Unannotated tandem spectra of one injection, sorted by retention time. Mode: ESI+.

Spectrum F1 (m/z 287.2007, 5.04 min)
105.0702 61
107.0859 49
111.0808 100
131.0856 50
133.1013 51
135.1169 85
143.0856 49
145.1012 70
147.1169 48
157.1012 51
159.1169 58
173.1325 52
199.1481 62
201.1638 81

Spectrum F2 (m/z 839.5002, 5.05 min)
309.1907 2
472.2949 2
518.2945 44
519.3023 5
573.3337 9
601.3317 9
627.3884 6
632.3759 22
633.3801 2
645.3934 13
712.4363 9
811.5069 25
812.5057 6
839.4999 100

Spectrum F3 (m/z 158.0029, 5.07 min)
55.9351 8
74.9381 13
76.9335 5
78.9976 19
92.9485 4
97.0080 32
102.0918 4
106.9923 94
115.9643 33
117.9597 13
125.0027 100
128.9509 9
133.9747 6
135.9453 4

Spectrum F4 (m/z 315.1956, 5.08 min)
95.0860 42
119.0857 31
157.1012 33
173.0963 40
197.1325 47
199.1119 56
227.1429 36
241.1584 41
251.1792 75
253.1952 28
268.1784 34
269.1899 100
297.1843 41
315.1959 52

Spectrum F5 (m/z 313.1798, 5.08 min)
95.0859 18
171.0803 14
173.0961 28
185.0958 13
197.0960 61
198.1019 8
199.1115 13
201.1276 11
211.1116 12
213.1273 55
217.0858 13
241.1582 9
267.1740 100
268.1770 10

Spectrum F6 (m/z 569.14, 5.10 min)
135.0441 10
167.0339 10
350.0742 9
391.0801 17
392.0845 33
402.1057 13
417.0600 23
418.0635 61
419.0661 16
436.0742 8
526.1218 14
536.1062 9
553.1068 8
569.1345 100

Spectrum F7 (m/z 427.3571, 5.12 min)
81.0703 66
95.0859 100
107.0858 32
109.1014 60
121.1014 32
123.1171 44
135.1166 27
137.1327 54
145.1010 30
147.1166 40
149.1326 36
159.1167 33
161.1327 34
189.1638 34

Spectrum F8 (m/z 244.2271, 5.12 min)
57.0706 15
62.0607 100
67.0548 2
71.0861 9
81.0704 3
83.0860 3
85.1017 7
95.0859 8
109.1015 5
116.9721 2
210.8834 2
226.2164 5
227.2001 11
233.8994 3

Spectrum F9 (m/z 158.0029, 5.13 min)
55.9351 8
74.9381 14
76.9335 4
78.9975 17
92.9485 5
97.0079 33
102.0916 4
106.9922 92
115.9642 35
117.9597 14
125.0026 100
128.9508 9
133.9746 6
135.9454 4

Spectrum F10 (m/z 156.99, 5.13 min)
72.9377 2
74.9381 32
78.9976 7
92.9485 10
97.0079 13
106.9922 38
110.0713 2
113.9638 2
115.9642 100
116.9729 2
125.0026 44
126.9557 1
133.9746 18
142.0777 5

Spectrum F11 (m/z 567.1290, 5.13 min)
135.0442 3
167.0338 3
325.0710 2
349.0711 4
391.0808 13
401.1007 6
417.0600 27
418.0631 3
435.0706 4
525.1172 5
535.1009 4
551.0997 2
552.1033 2
567.1281 100

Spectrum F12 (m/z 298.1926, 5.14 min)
171.0803 8
183.0803 13
184.0881 13
185.0961 7
195.1167 8
197.0960 100
198.0999 6
211.1116 11
212.1194 76
213.1235 7
223.1120 4
225.1271 9
240.1505 6
251.1426 18

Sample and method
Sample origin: Euphorbiaceae
MS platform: Q-Exactive Plus
Preparation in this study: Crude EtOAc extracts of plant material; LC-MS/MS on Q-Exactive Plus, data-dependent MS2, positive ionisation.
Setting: New Caledonia
Material: plant crude extract
Extract: ethyl acetate
Method: Q-Exactive Plus, ddMS2, positive mode
Dataset: New Caledonian Euphorbiaceae part2
